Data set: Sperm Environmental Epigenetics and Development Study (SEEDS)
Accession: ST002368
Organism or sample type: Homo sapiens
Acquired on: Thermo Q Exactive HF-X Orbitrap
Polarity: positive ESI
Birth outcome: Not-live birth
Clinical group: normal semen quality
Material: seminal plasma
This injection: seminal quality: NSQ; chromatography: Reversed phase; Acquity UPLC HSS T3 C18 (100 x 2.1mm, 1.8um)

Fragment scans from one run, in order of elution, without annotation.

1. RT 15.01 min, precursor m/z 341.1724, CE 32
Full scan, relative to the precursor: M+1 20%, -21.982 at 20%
strong (>30%): 341.1718
weak (<5%): 309.1989

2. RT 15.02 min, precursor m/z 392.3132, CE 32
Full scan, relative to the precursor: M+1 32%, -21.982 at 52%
strong (>30%): 392.3159
medium (5-30%): 80.9478 111.1182 149.0246 149.0607 150.0268 236.1613 250.1782 266.9829 270.2800 320.2325

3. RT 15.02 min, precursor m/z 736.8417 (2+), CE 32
strong (>30%): 397.9064 439.9155 598.8943 599.8928
medium (5-30%): 115.4588 191.8819 226.0297 297.8122 377.8816 395.8966 405.8748 435.9187 437.9175 440.9154 453.9091 512.8269 552.8559 711.8133 757.8607

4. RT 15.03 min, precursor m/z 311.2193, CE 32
strong (>30%): 311.2148
weak (<5%): 57.0703 71.0854 80.9476 82.9452 84.9597 95.0849 107.0516 109.1016 159.1250 218.8683 223.1596 225.0435 279.1100 279.2294 282.8472 283.1585 284.7549 293.2312 296.9139

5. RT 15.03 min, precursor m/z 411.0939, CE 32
strong (>30%): 411.0935
weak (<5%): 80.9480 91.0540 179.1693 205.8836 285.8927

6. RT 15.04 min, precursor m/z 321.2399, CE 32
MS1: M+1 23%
strong (>30%): 80.9477 204.8751 206.8886 222.8846 232.9948 233.0741 289.1794 306.9377

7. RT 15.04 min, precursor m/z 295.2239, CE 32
strong (>30%): 80.9482 84.9599 190.8735 195.8758 208.8826 218.8684 226.8938 236.8785 248.9026 250.8937 254.8887 263.1328 266.8240 268.9072 277.2192 281.1445 281.9135
medium (5-30%): 54.9380 69.0777 71.0587 105.0343 143.9523 180.8887 201.8653 225.8867 248.8177 262.9163 280.8369

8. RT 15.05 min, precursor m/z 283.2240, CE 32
strong (>30%): 283.2201
medium (5-30%): 55.0548 57.0698 67.0543 69.0696 71.0858 80.9488 81.0695 83.0850 84.9595 85.1013 89.0594 93.0703 95.0852 97.1013 109.1012 123.1172 135.1164 238.8651 247.2389 251.1771 265.2505
weak (<5%): 255.9716

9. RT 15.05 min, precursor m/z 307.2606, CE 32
strong (>30%): 80.9479 84.9594 202.8734 203.8762 204.8755 206.8893 218.8690 220.8791 221.8822 222.8825 234.8889 260.8414 278.8506
medium (5-30%): 67.9360 84.9373 90.9886 142.9803

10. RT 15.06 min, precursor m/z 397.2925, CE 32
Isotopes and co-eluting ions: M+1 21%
strong (>30%): 397.2923
medium (5-30%): 257.0494
weak (<5%): 56.9647 80.9477 91.0534 239.0401 275.0587 279.0421 293.1865 313.1116 331.1224 334.6701 341.1069 369.1725 383.1194 387.1874

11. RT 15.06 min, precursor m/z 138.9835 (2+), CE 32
strong (>30%): 225.8904 267.6226

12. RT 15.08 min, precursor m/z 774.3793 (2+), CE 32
strong (>30%): 439.9169 598.8904 599.8954 757.8747
medium (5-30%): 302.7981 377.8800 380.7346 397.9027 405.8736 435.9203 437.9207 440.9214 453.9179 584.9078 585.9031 596.8956 597.9012 600.8995 612.8911 613.9032 743.8755 755.8716 758.8581 759.8614 772.8492 916.8475 917.8301 918.8314

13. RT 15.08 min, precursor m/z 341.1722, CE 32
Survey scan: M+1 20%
strong (>30%): 341.1684
weak (<5%): 69.0897 80.9467 84.9598 222.8787 312.9212 324.9415

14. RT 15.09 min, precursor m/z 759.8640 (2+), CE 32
strong (>30%): 598.8911
medium (5-30%): 291.8059 405.8755 435.9202 437.9188 439.9154 453.9261 538.8692 584.9033 596.8965 597.9001 599.8925 600.8923 612.8946 757.8662 920.8383
weak (<5%): 303.8053 307.7997 331.7977 377.8800 380.7424 397.9038 440.9178 755.8748

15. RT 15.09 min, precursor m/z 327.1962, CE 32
strong (>30%): 98.9841
medium (5-30%): 80.9481 82.9451 109.0257 174.9931 298.9512 313.2061
weak (<5%): 139.0741

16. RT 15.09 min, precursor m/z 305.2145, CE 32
strong (>30%): 202.8731 218.8683 220.8837 290.9611
medium (5-30%): 51.9404 67.9347 84.9384 87.0440 201.8655 203.8769 216.8880 217.8586 219.1775 219.8746 221.8843 230.8688 234.8981 242.9032 258.8391 273.1874 276.8537
weak (<5%): 55.0181 184.8629 232.8843 235.9028

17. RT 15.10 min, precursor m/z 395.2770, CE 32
strong (>30%): 395.2772
weak (<5%): 395.0356

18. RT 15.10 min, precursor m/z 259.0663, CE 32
strong (>30%): 84.9597 129.0184 212.9455 215.0397 245.0506
medium (5-30%): 80.9480 82.9452 167.0190 185.0292 185.0819 194.9354 197.0308 201.0254 203.9383 213.9604 218.8663 219.8729 227.0515 230.9564
weak (<5%): 127.0513 139.0720 168.9258 244.9279

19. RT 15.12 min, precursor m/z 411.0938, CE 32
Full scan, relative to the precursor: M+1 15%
strong (>30%): 411.0933
weak (<5%): 337.1982

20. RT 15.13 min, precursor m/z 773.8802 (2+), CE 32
strong (>30%): 439.9148 598.8920 599.8879 757.8675 916.8492
medium (5-30%): 291.8081 377.8733 397.8995 405.8737 435.9220 437.9196 440.9156 453.9232 582.9026 584.9034 585.9087 594.8990 596.8997 597.8959 612.9075 743.8785 755.8668 756.8655 758.8531 771.8719 915.8414 917.8260 1075.8317

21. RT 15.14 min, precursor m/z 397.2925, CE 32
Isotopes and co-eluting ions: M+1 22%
strong (>30%): 397.2938
weak (<5%): 80.9478 95.0163 220.0429 305.1568 379.4169

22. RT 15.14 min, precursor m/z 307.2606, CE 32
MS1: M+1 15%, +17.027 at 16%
strong (>30%): 307.2569
medium (5-30%): 80.9479 202.8728 204.8758 218.8660 220.8839 221.8789 222.8815 261.1353 278.8473
weak (<5%): 67.9349 206.8913 291.7070

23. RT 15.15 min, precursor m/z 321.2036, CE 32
strong (>30%): 158.9950 173.0109 174.9899 189.0071 275.1153 293.1256 303.2303
medium (5-30%): 116.9847 130.9999 143.0011 145.0160 156.9807 157.0172 167.0380 170.9946 177.0053 185.0119 187.0284 191.0237 203.0210 204.8715 222.8863 257.1076 273.1034 289.1269 306.9411 307.1427 311.1397

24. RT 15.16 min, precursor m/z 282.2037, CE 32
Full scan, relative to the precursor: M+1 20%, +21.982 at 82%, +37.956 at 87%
strong (>30%): 250.1784
medium (5-30%): 66.9909 80.9485 258.7858

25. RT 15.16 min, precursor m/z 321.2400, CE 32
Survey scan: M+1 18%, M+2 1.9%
strong (>30%): 321.2430
medium (5-30%): 275.1137 293.1266 303.2302
weak (<5%): 72.9246 116.9846 131.0004 145.0166 158.9951 167.0354 170.9963 173.0113 174.9905 177.0065 189.0061 204.8726 206.8885 219.8797 220.8706 222.8829 289.1807 306.9417

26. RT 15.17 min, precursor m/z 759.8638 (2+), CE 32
strong (>30%): 598.8907 599.8915
medium (5-30%): 291.8025 397.9023 405.8735 435.9197 439.9152 453.9279 538.8711 584.9041 596.8966 597.9002 600.8914 757.8665 920.8401
weak (<5%): 307.8023 423.8854 437.9227 440.9147 612.8870 921.8300

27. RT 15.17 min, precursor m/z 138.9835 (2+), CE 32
strong (>30%): 50.2714 80.9983

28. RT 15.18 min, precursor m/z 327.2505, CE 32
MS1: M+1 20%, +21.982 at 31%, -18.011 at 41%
strong (>30%): 327.2523
medium (5-30%): 80.9482 98.9842 174.9930
weak (<5%): 204.8736 251.0001 313.2054

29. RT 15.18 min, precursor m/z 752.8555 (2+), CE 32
strong (>30%): 439.9138 598.8889 599.8931
medium (5-30%): 276.9467 291.8051 295.8040 297.8144 302.7967 307.7977 377.8858 380.7381 397.9070 405.8777 435.9165 437.9255 438.9221 440.9220 453.9302 526.8365 552.8540 570.8755 584.8901 596.8984 597.9002 711.8158 757.8571 814.7504 874.7884

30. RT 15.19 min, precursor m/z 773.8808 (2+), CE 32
strong (>30%): 439.9156 598.8922 757.8618 916.8453
medium (5-30%): 303.8037 397.8989 405.8724 435.9211 437.9187 440.9217 453.9221 467.9205 584.9062 585.9031 594.8914 596.8934 597.8893 599.8945 612.9017 743.8776 755.8675 758.8636 759.8655 771.8547 914.8509 915.8289 917.8351 1075.7919

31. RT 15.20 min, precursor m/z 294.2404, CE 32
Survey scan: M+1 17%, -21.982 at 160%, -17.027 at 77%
strong (>30%): 294.2433
medium (5-30%): 80.9482 190.8741 208.8839 221.8831 236.8765 248.9018 250.8928 265.8242 266.8250 268.9041
weak (<5%): 203.8742 226.8936 254.8888 261.8517 280.9111

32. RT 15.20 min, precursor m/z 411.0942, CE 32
strong (>30%): 411.0924
medium (5-30%): 80.9480

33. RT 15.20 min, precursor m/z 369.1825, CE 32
strong (>30%): 69.0696 80.9478 81.0697 95.0854 102.0918 109.1009 123.1155 135.1162 147.1171 161.1327 175.1469 281.1446 288.9127 319.1974 337.1896 351.2303
medium (5-30%): 71.0856 83.0353 119.0843 233.2211

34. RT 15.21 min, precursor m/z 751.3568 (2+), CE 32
strong (>30%): 439.9124 596.8859 598.8975 599.8908
medium (5-30%): 175.9676 216.2672 267.6666 376.7429 397.9007 402.7290 405.8730 437.9193 440.9110 812.7691 1105.6779

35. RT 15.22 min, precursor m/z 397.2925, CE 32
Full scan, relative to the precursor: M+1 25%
strong (>30%): 397.2953
weak (<5%): 80.9475 91.0532 95.0162 253.0749 301.0449

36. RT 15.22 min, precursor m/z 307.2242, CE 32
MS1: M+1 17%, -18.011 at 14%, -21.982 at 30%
strong (>30%): 80.9478 202.8736 206.8861 218.8688 220.8849 221.8824 222.8831 278.8495
medium (5-30%): 203.8732 204.8741 219.8668 234.8968

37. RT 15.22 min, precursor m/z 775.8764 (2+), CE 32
strong (>30%): 439.9145 598.8905 599.8919 757.8743
medium (5-30%): 297.8132 397.9054 405.8777 435.9209 437.9255 440.9194 453.9228 584.9051 585.9139 594.8873 596.8951 600.8889 601.9031 612.8881 613.8841 743.8774 755.8577 758.8649 759.8694 761.8637 771.8331 918.8384 920.8282 1079.8154

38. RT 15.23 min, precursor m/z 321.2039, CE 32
strong (>30%): 80.9479 82.9451 204.8734 206.8885 220.8680 222.8830 289.1802 303.2295 306.9426
medium (5-30%): 173.0505 202.8722

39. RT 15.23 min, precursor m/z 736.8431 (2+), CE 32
strong (>30%): 439.9140 598.8906
medium (5-30%): 107.1736 294.9600 295.8069 297.8165 307.7992 397.0993 397.9068 437.9236 440.9206 453.9240 584.8741 596.8899 599.8873 726.7345 772.7770

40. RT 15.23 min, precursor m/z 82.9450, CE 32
strong (>30%): 55.0547 56.0496

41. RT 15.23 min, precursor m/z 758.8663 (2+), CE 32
strong (>30%): 596.8976 598.8914 599.8920
medium (5-30%): 291.8068 303.8017 307.8005 377.8823 405.8741 435.9203 437.9183 439.9157 440.9115 453.9301 536.8643 538.8734 584.8984 594.9024 597.8967 600.8980 612.8950 755.8712 758.8712 771.8673 772.8847 916.8438 917.8410 918.8438 920.8453

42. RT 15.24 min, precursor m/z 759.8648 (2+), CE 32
strong (>30%): 598.8914
medium (5-30%): 291.8060 397.9076 405.8745 423.8833 435.9223 439.9162 440.9158 453.9284 538.8733 584.9030 596.8978 597.8992 599.8928 600.8920 757.8671 920.8361
weak (<5%): 303.8060 307.8009 331.8000 437.9217 556.8857 612.8936

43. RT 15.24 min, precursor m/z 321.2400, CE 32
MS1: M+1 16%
strong (>30%): 80.9481 204.8725 206.8894 220.8683 222.8846 277.0982 289.1781 303.2351 306.9453
medium (5-30%): 82.9458 84.9376

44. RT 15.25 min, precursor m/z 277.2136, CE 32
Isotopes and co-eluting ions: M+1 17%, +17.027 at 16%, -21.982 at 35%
strong (>30%): 72.9373 208.8836 235.1698 277.2168
medium (5-30%): 55.9348 57.0703 80.9482 84.9599 102.9486 110.0812 179.1068 190.8734 191.8826 206.8690 207.8792 209.8876 218.8704 220.8846 224.8784 226.8917 230.9187 233.0769 236.8794 248.9310

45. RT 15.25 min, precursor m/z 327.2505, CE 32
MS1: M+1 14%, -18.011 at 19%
strong (>30%): 327.2513
medium (5-30%): 98.9842
weak (<5%): 80.9477 89.0598 174.9920 313.2072

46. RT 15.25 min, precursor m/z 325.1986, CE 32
strong (>30%): 80.9479 195.0993 202.8738 218.8681 220.8839 278.9408 290.9624 296.9534 308.9701 314.9654 325.2002
medium (5-30%): 67.9347 83.9302 84.9376 102.9487 201.8668 203.8765 217.8588 219.8742 221.8823 230.8707 234.8957 242.9061 272.9549 276.9492

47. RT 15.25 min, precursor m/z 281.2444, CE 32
strong (>30%): 281.2455
medium (5-30%): 57.0698 69.0702 80.9480 95.0861 109.1012 165.0916 180.8880 208.8823 213.8912 222.8953 224.9300 245.2242
weak (<5%): 84.9592

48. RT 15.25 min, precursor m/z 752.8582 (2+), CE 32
strong (>30%): 439.9138 598.8917
medium (5-30%): 191.8804 253.3646 276.9489 300.8055 309.8094 377.8768 378.7281 380.7409 381.7378 397.9102 405.8652 435.9218 437.9270 440.9147 453.9278 512.8339 518.4075 538.8840 552.8495 584.8879 596.8962 597.9017 599.8941 711.8222 772.7910 814.7864

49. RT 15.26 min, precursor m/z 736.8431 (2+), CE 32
strong (>30%): 439.9156 598.8876 599.8934
medium (5-30%): 166.5865 276.9499 291.8081 295.8052 313.3530 313.8090 377.8912 397.9065 405.8781 435.9218 437.9239 440.9123 453.9108 600.8926 612.8818 757.8544 814.7642 1033.7665 1298.3208

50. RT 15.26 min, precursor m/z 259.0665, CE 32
strong (>30%): 212.9456 215.0400 245.0502
medium (5-30%): 80.9483 82.9453 84.9599 127.0515 129.0195 167.0206 168.9247 185.0302 186.9349 194.9352 197.0300 201.0248 203.9393 213.9600 218.8660 219.8739 227.0520 230.9581 231.0419 244.9351
weak (<5%): 185.9301 201.8636 213.0365 220.8839

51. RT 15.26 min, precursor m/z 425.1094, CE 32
strong (>30%): 365.1933 425.1045
medium (5-30%): 80.9474 281.1352 327.1424 397.9123
weak (<5%): 309.1311
